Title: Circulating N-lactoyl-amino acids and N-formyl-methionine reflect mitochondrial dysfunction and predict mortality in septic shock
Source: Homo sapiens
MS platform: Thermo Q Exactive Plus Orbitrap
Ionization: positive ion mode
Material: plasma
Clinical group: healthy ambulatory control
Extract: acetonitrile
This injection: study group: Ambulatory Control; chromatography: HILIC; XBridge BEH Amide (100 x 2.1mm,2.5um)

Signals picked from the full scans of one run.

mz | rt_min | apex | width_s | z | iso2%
174.055 | 2.89 | 8.0e4 | 16 | - | -
317.056 | 2.89 | 7.3e4 | 34 | - | -
414.300 | 2.89 | 6.3e4 | 33 | 1 | -
289.252 | 2.89 | 5.3e4 | 33 | - | -
498.319 | 2.89 | 4.5e4 | 26 | 1 | -
110.071 | 2.89 | 4.3e4 | 50 | - | -
105.034 | 2.91 | 6.6e5 | 21 | - | -
224.029 | 2.91 | 6.1e5 | 20 | 1 | -
190.050 | 2.91 | 3.5e5 | 24 | - | -
245.186 | 2.91 | 1.2e5 | 21 | 1 | -
360.274 | 2.91 | 9.7e4 | 26 | 1 | -
310.085 | 2.91 | 7.8e4 | 24 | - | -
472.303 | 2.91 | 7.8e4 | 34 | 1 | -
309.007 | 2.91 | 7.1e4 | 18 | - | -
425.069 | 2.91 | 6.4e4 | 19 | - | -
403.088 | 2.91 | 6.3e4 | 16 | - | -
100.039 | 2.91 | 5.3e4 | 14 | - | -
247.108 | 2.91 | 4.3e4 | 24 | - | -
430.162 | 2.91 | 4.2e4 | 40 | - | -
180.066 | 2.93 | 7.5e5 | 21 | 1 | -
143.082 | 2.93 | 1.0e5 | 14 | - | -
139.048 | 2.93 | 6.7e4 | 11 | - | -
535.320 | 2.96 | 7.2e4 | 31 | - | -
306.044 | 2.96 | 5.1e4 | 25 | - | -
490.207 | 2.98 | 5.5e5 | 32 | - | -
173.079 | 2.98 | 2.3e5 | 10 | 1 | -
166.072 | 2.98 | 1.5e5 | 11 | - | -
479.229 | 2.98 | 1.4e5 | 25 | 1 | -
512.189 | 2.98 | 1.2e5 | 17 | 1 | -
147.065 | 2.98 | 8.8e4 | 17 | - | -
215.070 | 2.98 | 7.0e4 | 9 | - | -
386.124 | 2.98 | 6.7e4 | 40 | - | -
523.288 | 2.98 | 6.5e4 | 33 | - | -
188.054 | 2.98 | 4.9e4 | 10 | - | -
241.105 | 3.00 | 8.8e5 | 15 | 1 | -
341.157 | 3.00 | 1.8e5 | 10 | 1 | -
584.258 | 3.00 | 1.5e5 | 27 | - | -
257.079 | 3.00 | 1.2e5 | 15 | - | -
582.245 | 3.00 | 4.1e4 | 19 | - | -
305.086 | 3.02 | 9.2e5 | 10 | 1 | -
151.062 | 3.02 | 9.0e5 | 11 | 1 | -
308.085 | 3.02 | 5.6e5 | 11 | 1 | -
122.081 | 3.02 | 5.1e5 | 21 | 1 | -
154.061 | 3.02 | 4.1e5 | 11 | 1 | -
283.104 | 3.02 | 4.1e5 | 10 | 1 | -
185.092 | 3.02 | 4.0e5 | 10 | 1 | -
321.060 | 3.02 | 3.7e5 | 11 | 1 | 6
324.059 | 3.02 | 3.5e5 | 10 | 1 | 7
286.104 | 3.02 | 2.9e5 | 13 | 1 | -
293.147 | 3.02 | 2.1e5 | 26 | 1 | -
137.071 | 3.02 | 1.7e5 | 27 | - | -
136.062 | 3.02 | 1.6e5 | 11 | - | -
303.095 | 3.02 | 1.5e5 | 16 | - | -
195.077 | 3.02 | 5.5e4 | 26 | - | -
246.108 | 3.02 | 4.8e4 | 8 | - | -
145.076 | 3.04 | 1.1e5 | 15 | - | -
146.060 | 3.06 | 1.2e5 | 5 | - | -
190.972 | 3.06 | 4.2e4 | 13 | - | -
174.998 | 3.08 | 2.0e5 | 14 | - | -
200.997 | 3.08 | 7.7e4 | 26 | - | -
140.959 | 3.08 | 5.3e4 | 19 | - | -
269.126 | 3.10 | 7.4e5 | 7 | 1 | -
308.185 | 3.10 | 2.7e5 | 20 | 1 | -
285.100 | 3.10 | 2.5e5 | 6 | - | -
104.992 | 3.10 | 2.2e5 | 15 | - | -
199.001 | 3.10 | 2.1e5 | 29 | - | -
398.078 | 3.10 | 9.8e4 | 6 | - | -
218.048 | 3.10 | 6.3e4 | 11 | - | -
441.124 | 3.10 | 4.5e4 | 5 | - | -
197.001 | 3.10 | 4.5e4 | 24 | - | -
289.071 | 3.10 | 4.1e4 | 26 | - | -
295.066 | 3.12 | 6.3e5 | 5 | - | -
174.103 | 3.12 | 3.2e5 | 7 | - | -
138.043 | 3.12 | 2.1e5 | 4 | - | -
235.108 | 3.12 | 1.8e5 | 6 | - | -
181.010 | 3.12 | 1.8e5 | 6 | - | -
200.054 | 3.12 | 1.7e5 | 5 | - | -
257.149 | 3.12 | 1.1e5 | 10 | - | -
160.025 | 3.12 | 9.0e4 | 5 | - | -
281.988 | 3.12 | 7.7e4 | 20 | - | -
267.009 | 3.12 | 6.4e4 | 7 | - | -
531.220 | 3.12 | 5.8e4 | 15 | - | -
218.081 | 3.12 | 4.2e4 | 7 | - | -
585.263 | 3.12 | 4.2e4 | 22 | - | -
182.104 | 3.14 | 2.4e5 | 6 | - | -
273.084 | 3.14 | 1.7e5 | 5 | - | -
125.071 | 3.14 | 1.6e5 | 31 | - | -
481.068 | 3.14 | 1.6e5 | 5 | - | -
468.099 | 3.14 | 1.4e5 | 4 | - | -
526.264 | 3.14 | 1.4e5 | 42 | 1 | -
181.061 | 3.14 | 1.2e5 | 10 | - | -
245.092 | 3.14 | 9.8e4 | 22 | - | -
219.123 | 3.14 | 7.9e4 | 17 | - | -
226.069 | 3.14 | 7.2e4 | 4 | - | -
111.092 | 3.14 | 6.7e4 | 12 | - | -
111.044 | 3.14 | 5.4e4 | 16 | - | -
360.165 | 3.14 | 5.1e4 | 11 | - | -
404.148 | 3.14 | 4.8e4 | 12 | - | -
182.081 | 3.14 | 4.4e4 | 21 | - | -
157.975 | 3.14 | 4.2e4 | 20 | - | -
257.113 | 3.16 | 5.3e5 | 8 | - | -
325.017 | 3.16 | 5.0e5 | 5 | - | -
80.049 | 3.16 | 3.8e5 | 20 | - | -
267.059 | 3.16 | 3.3e5 | 6 | - | -
118.065 | 3.16 | 3.2e5 | 17 | - | -
146.060 | 3.16 | 2.7e5 | 8 | - | -
248.142 | 3.16 | 2.3e5 | 11 | - | -
281.113 | 3.16 | 1.9e5 | 30 | - | -
96.922 | 3.16 | 1.8e5 | 12 | - | -
327.015 | 3.16 | 1.5e5 | 5 | - | -
138.055 | 3.16 | 1.2e5 | 5 | - | -
170.060 | 3.16 | 1.1e5 | 10 | - | -
101.060 | 3.16 | 1.1e5 | 17 | - | -
337.142 | 3.16 | 1.1e5 | 7 | - | -
340.991 | 3.16 | 1.1e5 | 5 | - | -
289.041 | 3.16 | 1.0e5 | 6 | - | -
548.260 | 3.16 | 9.7e4 | 4 | - | -
195.099 | 3.16 | 9.3e4 | 5 | - | -
478.209 | 3.16 | 7.1e4 | 9 | - | -
202.086 | 3.16 | 6.5e4 | 22 | - | -
132.065 | 3.16 | 6.4e4 | 6 | - | -
71.549 | 3.16 | 5.6e4 | 10 | - | -
191.053 | 3.16 | 5.4e4 | 21 | - | -
223.097 | 3.16 | 5.2e4 | 6 | - | -
245.077 | 3.18 | 1.1e6 | 6 | - | -
80.948 | 3.18 | 4.3e5 | 12 | - | -
82.945 | 3.18 | 1.9e5 | 13 | - | -
251.102 | 3.18 | 1.4e5 | 5 | - | -
186.076 | 3.18 | 1.1e5 | 5 | - | -
377.099 | 3.18 | 9.9e4 | 8 | - | -
360.203 | 3.20 | 1.0e6 | 7 | - | -
306.170 | 3.20 | 2.7e5 | 9 | - | -
86.071 | 3.20 | 2.7e5 | 7 | - | -
491.210 | 3.20 | 1.7e5 | 29 | - | -
333.246 | 3.20 | 1.4e5 | 12 | - | -
158.118 | 3.20 | 1.2e5 | 6 | - | -
370.172 | 3.22 | 7.8e5 | 7 | - | -
152.022 | 3.22 | 6.9e5 | 10 | - | -
397.244 | 3.22 | 3.3e5 | 6 | - | -
274.201 | 3.22 | 2.8e5 | 14 | - | -
193.163 | 3.22 | 2.6e5 | 5 | - | -
177.075 | 3.22 | 1.8e5 | 3 | - | -
297.122 | 3.22 | 1.5e5 | 6 | - | -
194.007 | 3.22 | 1.2e5 | 6 | - | -
114.083 | 3.24 | 1.1e6 | 8 | - | -
229.130 | 3.24 | 4.7e5 | 10 | - | -
604.269 | 3.24 | 2.7e5 | 10 | - | -
307.065 | 3.24 | 2.3e5 | 7 | - | -
208.133 | 3.24 | 1.7e5 | 10 | - | -
72.044 | 3.24 | 1.1e5 | 15 | - | -
114.081 | 3.26 | 1.1e6 | 5 | - | -
227.135 | 3.26 | 7.2e5 | 7 | - | -
114.077 | 3.26 | 6.4e5 | 9 | - | -
113.984 | 3.26 | 3.6e5 | 9 | - | -
371.167 | 3.26 | 2.8e5 | 9 | - | -
227.147 | 3.26 | 1.6e5 | 7 | - | -
227.012 | 3.26 | 1.4e5 | 9 | - | -
332.243 | 3.28 | 7.5e5 | 13 | - | -
99.043 | 3.28 | 3.0e5 | 10 | - | -
302.196 | 3.28 | 1.2e5 | 11 | - | -
603.266 | 3.30 | 7.5e5 | 10 | - | -
114.733 | 3.30 | 6.5e5 | 11 | - | -
339.141 | 3.30 | 4.5e5 | 10 | - | -
112.050 | 3.30 | 3.5e5 | 12 | - | -
226.082 | 3.30 | 3.3e5 | 8 | - | -
279.131 | 3.30 | 2.6e5 | 8 | - | -
200.074 | 3.30 | 2.3e5 | 8 | - | -
155.093 | 3.30 | 2.1e5 | 10 | - | -
136.022 | 3.30 | 1.9e5 | 194 | - | -
71.048 | 3.30 | 1.2e5 | 13 | - | -
100.076 | 3.32 | 5.6e5 | 14 | - | -
86.071 | 3.32 | 4.2e5 | 8 | - | -
258.108 | 3.32 | 1.8e5 | 9 | - | -
114.054 | 3.36 | 7.3e5 | 7 | - | -
96.044 | 3.36 | 4.7e5 | 6 | - | -
124.087 | 3.36 | 3.4e5 | 101 | - | -
113.985 | 3.36 | 2.3e5 | 7 | - | -
330.227 | 3.36 | 1.9e5 | 15 | - | -
255.145 | 3.36 | 9.9e4 | 6 | - | -
79.450 | 3.36 | 8.3e4 | 4 | - | -
122.096 | 3.38 | 2.5e5 | 6 | - | -
360.165 | 3.38 | 9.5e4 | 6 | - | -
312.130 | 3.40 | 4.2e5 | 9 | 1 | -
180.088 | 3.40 | 1.3e5 | 7 | - | -
426.321 | 3.42 | 1.5e5 | 24 | 1 | -
479.228 | 3.42 | 4.1e4 | 7 | - | -
142.086 | 3.44 | 9.9e5 | 10 | 1 | -
272.186 | 3.44 | 7.5e5 | 10 | 1 | -
160.133 | 3.44 | 5.7e5 | 10 | - | -
181.061 | 3.44 | 4.3e5 | 9 | - | -
114.128 | 3.44 | 2.6e5 | 10 | - | -
229.082 | 3.44 | 2.3e5 | 7 | - | -
223.096 | 3.44 | 2.3e5 | 9 | - | -
181.086 | 3.44 | 1.6e5 | 9 | - | -
133.050 | 3.44 | 1.3e5 | 7 | - | -
292.154 | 3.44 | 1.1e5 | 9 | - | -
116.046 | 3.44 | 1.1e5 | 9 | - | -
256.300 | 3.44 | 1.1e5 | 109 | - | -
157.061 | 3.44 | 1.0e5 | 7 | - | -
196.097 | 3.44 | 9.2e4 | 7 | - | -
211.071 | 3.44 | 8.7e4 | 7 | - | -
97.028 | 3.44 | 7.7e4 | 9 | - | -
351.066 | 3.44 | 6.0e4 | 7 | - | -
243.127 | 3.44 | 5.6e4 | 9 | - | -
585.270 | 3.44 | 5.3e4 | 6 | - | -
760.583 | 3.44 | 4.9e4 | 13 | - | -
119.126 | 3.44 | 4.2e4 | 25 | - | -
266.106 | 3.44 | 4.1e4 | 27 | - | -
100.112 | 3.46 | 9.3e5 | 5 | - | -
159.051 | 3.46 | 3.1e5 | 9 | - | -
257.149 | 3.46 | 2.2e5 | 11 | 1 | -
156.138 | 3.46 | 1.2e5 | 6 | - | -
248.128 | 3.46 | 8.2e4 | 9 | - | -
83.086 | 3.46 | 4.3e4 | 6 | - | -
88.112 | 3.46 | 4.2e4 | 26 | - | -
125.164 | 3.48 | 4.2e5 | 5 | - | -
179.147 | 3.48 | 1.2e5 | 5 | - | -
122.024 | 3.48 | 7.3e4 | 10 | - | -
254.117 | 3.48 | 7.1e4 | 9 | - | -
251.103 | 3.48 | 6.8e4 | 11 | - | -
127.073 | 3.48 | 6.4e4 | 8 | - | -
87.092 | 3.48 | 5.7e4 | 10 | - | -
80.050 | 3.50 | 3.7e5 | 29 | 1 | -
139.050 | 3.50 | 2.7e5 | 10 | - | -
111.055 | 3.50 | 1.1e5 | 46 | - | -
259.092 | 3.50 | 7.3e4 | 8 | - | -
165.076 | 3.50 | 6.7e4 | 9 | - | -
140.034 | 3.50 | 4.8e4 | 9 | - | -
184.097 | 3.50 | 4.5e4 | 23 | - | -
233.128 | 3.50 | 4.3e4 | 8 | - | -
376.096 | 3.52 | 6.9e5 | 11 | 1 | -
120.011 | 3.52 | 1.2e5 | 26 | - | -
149.071 | 3.52 | 1.1e5 | 14 | - | -
143.082 | 3.52 | 1.1e5 | 9 | - | -
228.032 | 3.52 | 8.1e4 | 10 | - | -
377.146 | 3.52 | 7.3e4 | 8 | - | -
522.179 | 3.52 | 6.5e4 | 8 | - | -
224.128 | 3.52 | 6.5e4 | 11 | - | -
206.102 | 3.52 | 5.1e4 | 13 | - | -
318.227 | 3.52 | 4.5e4 | 8 | - | -
200.128 | 3.52 | 4.1e4 | 10 | - | -
603.293 | 3.54 | 2.9e5 | 6 | 1 | -
621.303 | 3.54 | 2.2e5 | 5 | 1 | -
416.316 | 3.54 | 2.0e5 | 8 | 1 | -
102.128 | 3.54 | 1.6e5 | 8 | - | -
581.308 | 3.54 | 1.1e5 | 5 | - | -
285.027 | 3.54 | 1.1e5 | 10 | - | -
171.088 | 3.54 | 9.2e4 | 10 | - | -
206.081 | 3.54 | 9.2e4 | 14 | - | -
583.324 | 3.54 | 8.5e4 | 5 | - | -
240.071 | 3.54 | 8.1e4 | 19 | - | -
200.092 | 3.54 | 7.3e4 | 9 | - | -
638.330 | 3.54 | 7.1e4 | 8 | - | -
601.335 | 3.54 | 6.6e4 | 8 | - | -
361.274 | 3.54 | 5.9e4 | 9 | - | -
142.061 | 3.54 | 5.8e4 | 33 | - | -
182.052 | 3.54 | 4.2e4 | 6 | - | -
163.042 | 3.56 | 9.4e5 | 9 | 1 | 4
150.113 | 3.56 | 7.8e5 | 8 | 1 | -
126.066 | 3.56 | 4.3e5 | 8 | - | -
154.072 | 3.56 | 3.3e5 | 10 | - | -
298.115 | 3.56 | 2.4e5 | 9 | - | -
133.032 | 3.56 | 1.8e5 | 10 | - | -
579.293 | 3.56 | 1.8e5 | 6 | - | -
583.255 | 3.56 | 1.7e5 | 8 | 1 | -
597.303 | 3.56 | 1.5e5 | 6 | - | -
207.049 | 3.56 | 1.0e5 | 9 | - | -
158.118 | 3.59 | 3.5e5 | 9 | - | -
296.149 | 3.59 | 1.5e5 | 10 | 1 | -
192.069 | 3.59 | 8.7e4 | 10 | - | -
244.093 | 3.59 | 6.0e4 | 7 | - | -
112.051 | 3.61 | 1.1e6 | 9 | 1 | -
192.105 | 3.61 | 4.3e5 | 9 | 1 | -
185.067 | 3.61 | 2.7e5 | 10 | - | -
476.192 | 3.61 | 1.7e5 | 6 | 1 | -
197.129 | 3.61 | 1.4e5 | 10 | - | -
167.056 | 3.61 | 1.2e5 | 11 | - | -
111.092 | 3.61 | 1.2e5 | 15 | - | -
182.068 | 3.61 | 1.0e5 | 15 | - | -
230.140 | 3.61 | 6.3e4 | 42 | - | -
206.045 | 3.61 | 6.1e4 | 9 | - | -
105.090 | 3.61 | 5.4e4 | 21 | - | -
713.116 | 3.61 | 5.2e4 | 14 | - | -
259.104 | 3.61 | 4.9e4 | 6 | - | -
235.169 | 3.61 | 4.2e4 | 13 | - | -
227.175 | 3.61 | 4.2e4 | 13 | - | -
339.048 | 3.63 | 1.8e5 | 20 | - | -
167.091 | 3.63 | 1.2e5 | 12 | - | -
129.055 | 3.63 | 1.1e5 | 15 | - | -
341.044 | 3.63 | 9.8e4 | 16 | - | -
83.049 | 3.63 | 9.1e4 | 14 | - | -
509.335 | 3.63 | 9.0e4 | 5 | - | -
392.050 | 3.63 | 6.2e4 | 19 | - | -
153.066 | 3.63 | 5.7e4 | 37 | - | -
311.548 | 3.63 | 5.7e4 | 17 | - | -
554.057 | 3.65 | 4.0e5 | 20 | 1 | 42
219.076 | 3.65 | 3.3e5 | 5 | - | -
147.065 | 3.65 | 2.7e5 | 12 | - | -
160.076 | 3.65 | 1.6e5 | 5 | - | -
478.197 | 3.65 | 1.6e5 | 7 | 1 | -
283.008 | 3.65 | 1.4e5 | 7 | - | -
874.074 | 3.65 | 1.3e5 | 17 | 1 | 57
285.006 | 3.65 | 1.3e5 | 9 | - | -
522.245 | 3.65 | 1.0e5 | 5 | - | -
79.672 | 3.65 | 9.8e4 | 17 | - | -
418.553 | 3.65 | 8.2e4 | 14 | - | -
301.139 | 3.65 | 8.1e4 | 10 | - | -
137.060 | 3.65 | 6.2e4 | 12 | - | -
713.093 | 3.65 | 5.4e4 | 17 | - | -
715.090 | 3.65 | 5.2e4 | 15 | - | -
365.550 | 3.65 | 5.1e4 | 14 | - | -
95.024 | 3.65 | 4.6e4 | 28 | - | -
549.064 | 3.65 | 4.3e4 | 17 | - | -
342.044 | 3.67 | 1.2e6 | 17 | - | -
391.053 | 3.67 | 1.0e6 | 17 | - | -
393.050 | 3.67 | 9.6e5 | 20 | - | -
442.059 | 3.67 | 6.6e5 | 17 | - | -
707.076 | 3.67 | 5.9e5 | 21 | - | -
395.047 | 3.67 | 5.1e5 | 20 | - | -
287.044 | 3.67 | 5.1e5 | 16 | - | -
450.048 | 3.67 | 4.7e5 | 16 | - | -
389.056 | 3.67 | 4.6e5 | 17 | - | -
503.050 | 3.67 | 3.9e5 | 15 | - | -
292.158 | 3.67 | 3.6e5 | 9 | 1 | -
79.228 | 3.67 | 2.9e5 | 16 | - | -
495.062 | 3.67 | 2.8e5 | 14 | - | -
551.061 | 3.67 | 2.7e5 | 16 | - | -
344.041 | 3.67 | 2.4e5 | 20 | - | -
79.006 | 3.67 | 2.3e5 | 16 | - | -
148.043 | 3.67 | 2.2e5 | 6 | - | -
79.450 | 3.67 | 2.1e5 | 20 | - | -
658.066 | 3.67 | 2.0e5 | 16 | - | -
660.063 | 3.67 | 1.8e5 | 19 | - | -
397.044 | 3.67 | 1.8e5 | 16 | - | -
289.041 | 3.67 | 1.7e5 | 20 | - | -
526.265 | 3.67 | 1.7e5 | 5 | - | -
662.061 | 3.67 | 1.4e5 | 15 | - | -
332.243 | 3.67 | 1.4e5 | 7 | - | -
230.046 | 3.67 | 1.2e5 | 21 | - | -
337.051 | 3.67 | 1.2e5 | 16 | - | -
656.069 | 3.67 | 1.1e5 | 12 | - | -
505.048 | 3.67 | 1.1e5 | 14 | - | -
609.056 | 3.67 | 1.0e5 | 23 | - | -
78.784 | 3.67 | 1.0e5 | 20 | - | -
603.064 | 3.67 | 8.9e4 | 17 | - | -
234.040 | 3.67 | 7.8e4 | 16 | - | -
466.209 | 3.67 | 7.2e4 | 5 | - | -
723.052 | 3.67 | 7.2e4 | 21 | - | -
88.063 | 3.67 | 7.2e4 | 25 | - | -
664.057 | 3.67 | 7.1e4 | 15 | - | -
271.227 | 3.67 | 6.0e4 | 16 | - | -
713.566 | 3.67 | 5.7e4 | 11 | 1 | -
194.070 | 3.67 | 4.6e4 | 16 | - | -
343.041 | 3.67 | 4.4e4 | 19 | - | -
79.894 | 3.67 | 4.3e4 | 15 | - | -
363.553 | 3.67 | 4.2e4 | 7 | - | -
499.056 | 3.69 | 1.1e6 | 16 | - | -
177.043 | 3.69 | 9.5e5 | 19 | 1 | 99
497.059 | 3.69 | 8.7e5 | 16 | - | -
91.054 | 3.69 | 8.7e5 | 4 | - | -
280.154 | 3.69 | 8.5e5 | 7 | 1 | -
84.044 | 3.69 | 8.1e5 | 6 | - | -
285.047 | 3.69 | 7.9e5 | 20 | - | -
501.053 | 3.69 | 7.8e5 | 16 | - | -
248.092 | 3.69 | 7.4e5 | 5 | 1 | -
129.066 | 3.69 | 5.8e5 | 6 | - | -
552.059 | 3.69 | 5.5e5 | 16 | - | -
247.108 | 3.69 | 5.0e5 | 5 | - | -
147.076 | 3.69 | 4.9e5 | 5 | - | -
283.050 | 3.69 | 4.8e5 | 19 | - | -
553.059 | 3.69 | 4.4e5 | 16 | - | -
304.129 | 3.69 | 4.0e5 | 5 | - | -
721.055 | 3.69 | 3.2e5 | 21 | - | -
136.076 | 3.69 | 2.8e5 | 6 | - | -
550.062 | 3.69 | 2.7e5 | 16 | - | -
190.098 | 3.69 | 2.5e5 | 5 | - | -
319.165 | 3.69 | 2.3e5 | 8 | 1 | -
266.116 | 3.69 | 2.1e5 | 4 | - | -
605.061 | 3.69 | 2.1e5 | 28 | 1 | 96
232.043 | 3.69 | 1.9e5 | 17 | - | -
83.060 | 3.69 | 1.9e5 | 52 | - | -
445.054 | 3.69 | 1.4e5 | 16 | - | -
101.071 | 3.69 | 1.4e5 | 38 | - | -
447.051 | 3.69 | 1.3e5 | 17 | - | -
452.044 | 3.69 | 1.3e5 | 19 | - | -
414.300 | 3.69 | 1.3e5 | 6 | - | -
171.076 | 3.69 | 1.3e5 | 6 | - | -
873.075 | 3.69 | 1.2e5 | 23 | - | -
170.045 | 3.69 | 1.1e5 | 5 | - | -
200.080 | 3.69 | 1.0e5 | 12 | - | -
419.552 | 3.69 | 1.0e5 | 10 | - | -
872.076 | 3.69 | 9.4e4 | 16 | - | -
420.550 | 3.69 | 8.4e4 | 10 | - | -
131.082 | 3.69 | 7.6e4 | 12 | - | -
417.555 | 3.69 | 7.4e4 | 14 | - | -
394.047 | 3.69 | 7.3e4 | 15 | - | -
449.047 | 3.69 | 6.3e4 | 15 | - | -
145.061 | 3.69 | 6.3e4 | 10 | - | -
312.547 | 3.69 | 6.2e4 | 16 | - | -
207.113 | 3.69 | 5.6e4 | 8 | - | -
